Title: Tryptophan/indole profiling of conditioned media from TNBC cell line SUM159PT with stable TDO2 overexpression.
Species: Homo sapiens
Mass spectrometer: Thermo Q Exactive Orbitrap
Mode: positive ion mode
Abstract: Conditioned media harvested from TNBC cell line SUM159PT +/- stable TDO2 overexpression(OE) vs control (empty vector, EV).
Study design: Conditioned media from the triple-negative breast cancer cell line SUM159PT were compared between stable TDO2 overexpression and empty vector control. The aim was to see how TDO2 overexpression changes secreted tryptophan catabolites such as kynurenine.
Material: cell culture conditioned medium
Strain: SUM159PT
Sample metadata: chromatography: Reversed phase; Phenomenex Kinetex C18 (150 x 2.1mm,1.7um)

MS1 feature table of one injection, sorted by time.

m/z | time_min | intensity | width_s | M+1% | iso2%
796.581 | 2.54 | 3.3e3 | 3 | - | -
242.925 | 2.54 | 3.0e3 | 7 | - | -
87.510 | 2.54 | 2.7e3 | 4 | - | -
239.106 | 2.55 | 1.3e4 | 32 | - | -
766.537 | 2.55 | 6.0e3 | 8 | - | -
261.088 | 2.55 | 4.0e3 | 12 | - | -
768.587 | 2.55 | 2.8e3 | 5 | - | -
74.096 | 2.56 | 5.0e4 | 6 | - | -
319.284 | 2.56 | 7.1e3 | 3 | - | -
275.258 | 2.56 | 7.0e3 | 3 | - | -
297.240 | 2.57 | 8.8e3 | 3 | - | -
352.321 | 2.57 | 7.5e3 | 3 | - | -
228.232 | 2.57 | 5.1e3 | 3 | - | -
374.303 | 2.57 | 4.2e3 | 3 | - | -
399.358 | 2.57 | 3.8e3 | 4 | - | -
814.509 | 2.58 | 3.6e3 | 14 | - | -
658.509 | 2.58 | 3.0e3 | 3 | - | -
300.290 | 2.60 | 2.7e3 | 3 | - | -
74.096 | 2.62 | 6.7e4 | 3 | - | -
104.107 | 2.62 | 3.3e4 | 3 | - | -
84.057 | 2.62 | 1.3e4 | 5 | - | -
122.924 | 2.62 | 6.9e3 | 8 | - | -
614.483 | 2.62 | 2.9e3 | 4 | - | -
526.431 | 2.62 | 9.9e3 | 4 | 33 | -
531.386 | 2.62 | 5.0e3 | 4 | - | -
575.413 | 2.62 | 3.5e3 | 3 | - | -
482.404 | 2.63 | 1.4e4 | 4 | 26 | -
487.360 | 2.63 | 9.4e3 | 5 | 19 | -
421.352 | 2.63 | 5.6e3 | 5 | - | -
570.457 | 2.63 | 5.4e3 | 4 | 43 | -
466.409 | 2.63 | 2.9e3 | 4 | - | -
465.378 | 2.63 | 2.9e3 | 3 | - | -
399.308 | 2.64 | 3.8e4 | 4 | 26 | 4
443.334 | 2.64 | 3.1e4 | 4 | 29 | -
394.352 | 2.64 | 2.5e4 | 4 | 20 | -
438.378 | 2.64 | 1.8e4 | 4 | 25 | -
377.326 | 2.64 | 1.3e4 | 4 | - | -
422.383 | 2.64 | 7.7e3 | 4 | 36 | -
195.122 | 2.64 | 4.8e3 | 4 | - | -
371.256 | 2.66 | 2.6e3 | 3 | - | -
104.107 | 2.67 | 3.5e4 | 4 | - | -
311.255 | 2.67 | 8.6e3 | 4 | - | -
378.329 | 2.67 | 3.7e3 | 4 | - | -
759.571 | 2.67 | 3.1e3 | 13 | - | -
783.068 | 2.67 | 2.8e3 | 11 | - | -
146.980 | 2.68 | 7.3e4 | 33 | - | -
355.281 | 2.68 | 5.2e4 | 4 | 19 | -
350.326 | 2.68 | 2.0e4 | 4 | 25 | -
784.577 | 2.68 | 9.7e3 | 13 | - | -
378.357 | 2.68 | 8.1e3 | 4 | - | -
151.096 | 2.68 | 7.7e3 | 4 | - | -
333.300 | 2.68 | 6.8e3 | 3 | - | -
772.583 | 2.68 | 5.8e3 | 16 | - | -
716.521 | 2.68 | 3.9e3 | 8 | 70 | -
790.621 | 2.68 | 3.7e3 | 12 | - | -
84.619 | 2.68 | 3.5e3 | 6 | - | -
834.595 | 2.68 | 3.4e3 | 10 | - | -
178.991 | 2.68 | 3.3e3 | 12 | - | -
771.573 | 2.68 | 3.2e3 | 10 | - | -
130.086 | 2.68 | 3.2e3 | 12 | - | -
780.551 | 2.68 | 3.0e3 | 4 | - | -
859.527 | 2.68 | 2.7e3 | 7 | - | -
86.950 | 2.68 | 2.7e3 | 6 | - | -
103.050 | 2.69 | 6.2e3 | 33 | - | -
746.604 | 2.69 | 4.1e3 | 10 | - | -
107.070 | 2.69 | 3.9e3 | 6 | - | -
254.247 | 2.69 | 3.3e3 | 14 | - | -
867.543 | 2.69 | 2.9e3 | 9 | - | -
84.064 | 2.72 | 3.9e4 | 3 | - | -
84.619 | 2.72 | 3.0e3 | 4 | - | -
84.057 | 2.73 | 1.2e4 | 4 | - | -
105.042 | 2.73 | 4.0e5 | 14 | - | -
101.071 | 2.73 | 3.0e5 | 3 | - | -
760.584 | 2.73 | 1.9e5 | 23 | - | -
74.096 | 2.73 | 7.2e4 | 6 | - | -
787.603 | 2.73 | 6.5e4 | 14 | 50 | -
735.572 | 2.73 | 5.1e4 | 23 | - | -
118.086 | 2.73 | 3.9e4 | 35 | 6 | -
84.081 | 2.73 | 3.7e4 | 27 | - | -
756.551 | 2.73 | 3.3e4 | 14 | - | -
856.511 | 2.73 | 3.0e4 | 14 | - | -
223.988 | 2.73 | 2.7e4 | 24 | - | -
69.045 | 2.73 | 2.6e4 | 23 | - | -
102.066 | 2.73 | 2.3e4 | 33 | - | -
811.603 | 2.73 | 2.3e4 | 14 | 50 | -
84.508 | 2.73 | 9.5e3 | 14 | - | -
834.524 | 2.73 | 8.2e3 | 12 | - | -
809.515 | 2.73 | 7.6e3 | 6 | - | -
758.565 | 2.73 | 7.0e3 | 13 | - | -
87.398 | 2.73 | 6.4e3 | 9 | - | -
138.906 | 2.73 | 6.0e3 | 15 | - | -
156.042 | 2.73 | 5.6e3 | 6 | - | -
140.068 | 2.73 | 5.5e3 | 6 | - | -
81.617 | 2.73 | 5.2e3 | 9 | - | -
132.102 | 2.73 | 4.9e3 | 7 | - | -
812.671 | 2.73 | 4.6e3 | 6 | - | -
230.248 | 2.73 | 4.3e3 | 9 | - | -
785.585 | 2.73 | 4.2e3 | 8 | - | -
704.522 | 2.73 | 4.0e3 | 7 | - | -
814.686 | 2.73 | 4.0e3 | 11 | - | -
79.990 | 2.73 | 4.0e3 | 13 | - | -
73.028 | 2.73 | 4.0e3 | 23 | - | -
767.540 | 2.73 | 3.7e3 | 10 | - | -
116.070 | 2.73 | 3.5e3 | 29 | - | -
122.096 | 2.73 | 3.1e3 | 10 | - | -
87.510 | 2.73 | 3.1e3 | 5 | - | -
772.524 | 2.73 | 3.0e3 | 23 | - | -
121.040 | 2.73 | 2.7e3 | 3 | - | -
781.555 | 2.73 | 2.6e3 | 4 | - | -
773.587 | 2.73 | 2.6e3 | 11 | - | -
104.107 | 2.74 | 2.9e4 | 3 | - | -
76.039 | 2.74 | 1.1e4 | 10 | - | -
795.573 | 2.74 | 3.8e3 | 4 | - | -
256.263 | 2.76 | 1.9e4 | 3 | 13 | -
833.515 | 2.76 | 1.7e4 | 22 | - | -
770.564 | 2.76 | 5.1e3 | 10 | - | -
730.537 | 2.76 | 5.0e3 | 11 | - | -
774.599 | 2.76 | 4.0e3 | 10 | - | -
814.629 | 2.76 | 3.5e3 | 11 | - | -
224.988 | 2.76 | 3.5e3 | 5 | - | -
366.373 | 2.76 | 2.9e3 | 8 | - | -
86.950 | 2.76 | 2.7e3 | 2 | - | -
746.568 | 2.76 | 2.7e3 | 10 | - | -
84.057 | 2.79 | 1.5e4 | 3 | - | -
83.058 | 2.79 | 1.3e4 | 18 | - | -
122.924 | 2.79 | 6.1e3 | 6 | - | -
98.919 | 2.79 | 3.8e3 | 5 | - | -
116.107 | 2.79 | 3.0e3 | 10 | - | -
282.279 | 2.79 | 5.2e3 | 3 | - | -
496.421 | 2.81 | 3.9e3 | 6 | - | -
540.446 | 2.81 | 3.2e3 | 5 | - | -
413.323 | 2.84 | 8.1e3 | 5 | 27 | -
408.368 | 2.84 | 6.1e3 | 4 | - | -
391.341 | 2.84 | 3.6e3 | 4 | - | -
452.394 | 2.84 | 3.1e3 | 6 | - | -
392.373 | 2.84 | 2.9e3 | 4 | - | -
151.096 | 2.84 | 2.9e3 | 4 | - | -
84.064 | 2.86 | 4.8e4 | 3 | - | -
369.297 | 2.86 | 1.7e4 | 4 | 29 | -
457.350 | 2.86 | 7.0e3 | 5 | - | -
325.271 | 2.86 | 5.9e3 | 3 | - | -
364.342 | 2.86 | 5.6e3 | 3 | - | -
81.617 | 2.86 | 3.0e3 | 3 | - | -
336.326 | 2.86 | 2.7e3 | 3 | - | -
226.180 | 2.87 | 2.1e4 | 3 | 13 | -
209.153 | 2.87 | 7.3e3 | 2 | - | -
354.336 | 2.87 | 6.3e3 | 3 | - | -
376.318 | 2.87 | 5.4e3 | 2 | - | -
408.308 | 2.87 | 4.9e3 | 3 | - | -
198.185 | 2.87 | 4.1e3 | 3 | - | -
191.143 | 2.87 | 3.8e3 | 2 | - | -
87.398 | 2.87 | 3.5e3 | 3 | - | -
74.096 | 2.90 | 4.5e4 | 5 | - | -
179.093 | 2.90 | 4.6e3 | 4 | - | -
140.082 | 2.90 | 4.2e3 | 5 | - | -
104.107 | 2.92 | 2.9e4 | 3 | - | -
244.190 | 2.92 | 1.2e4 | 4 | 18 | -
228.196 | 2.93 | 2.0e4 | 10 | 18 | -
209.153 | 2.93 | 4.2e3 | 3 | - | -
89.069 | 2.96 | 4.9e4 | 5 | - | -
84.064 | 2.96 | 4.8e4 | 7 | - | -
368.425 | 2.96 | 6.2e3 | 14 | - | -
84.507 | 2.96 | 3.0e3 | 4 | - | -
156.042 | 2.96 | 2.9e3 | 4 | - | -
103.955 | 2.97 | 5.8e3 | 12 | - | -
105.042 | 2.99 | 3.8e5 | 9 | - | -
102.128 | 2.99 | 4.1e4 | 45 | - | -
122.924 | 2.99 | 6.0e3 | 3 | - | -
128.107 | 2.99 | 3.7e3 | 18 | - | -
80.948 | 3.00 | 1.2e5 | 6 | - | -
74.096 | 3.00 | 8.7e4 | 9 | - | -
89.068 | 3.00 | 6.4e4 | 5 | - | -
878.492 | 3.00 | 5.7e3 | 4 | - | -
758.564 | 3.00 | 4.1e3 | 8 | - | -
84.508 | 3.00 | 3.6e3 | 5 | - | -
212.164 | 3.01 | 3.3e3 | 8 | - | -
842.526 | 3.01 | 2.6e3 | 20 | - | -
613.181 | 3.05 | 5.4e3 | 10 | - | -
141.102 | 3.05 | 3.0e3 | 3 | - | -
101.071 | 3.11 | 3.0e5 | 3 | - | -
80.948 | 3.11 | 1.4e5 | 5 | - | -
124.087 | 3.11 | 1.0e5 | 18 | - | -
74.096 | 3.11 | 8.9e4 | 4 | - | -
90.977 | 3.11 | 6.4e4 | 10 | - | -
102.128 | 3.11 | 4.3e4 | 7 | - | -
610.184 | 3.11 | 3.5e4 | 10 | 58 | 42
69.045 | 3.11 | 3.5e4 | 13 | - | -
84.508 | 3.11 | 2.9e3 | 6 | - | -
105.046 | 3.12 | 3.1e3 | 6 | - | -
84.058 | 3.13 | 4.5e3 | 3 | - | -
87.092 | 3.13 | 2.6e3 | 9 | - | -
366.373 | 3.14 | 1.4e4 | 4 | 28 | -
105.954 | 3.14 | 4.1e3 | 19 | - | -
84.064 | 3.15 | 3.0e4 | 3 | - | -
90.977 | 3.18 | 7.2e4 | 5 | - | -
104.107 | 3.18 | 2.1e4 | 2 | - | -
80.948 | 3.19 | 1.6e5 | 4 | - | -
74.096 | 3.21 | 9.8e4 | 4 | - | -
102.128 | 3.23 | 6.7e4 | 7 | - | -
840.524 | 3.23 | 5.3e3 | 6 | - | -
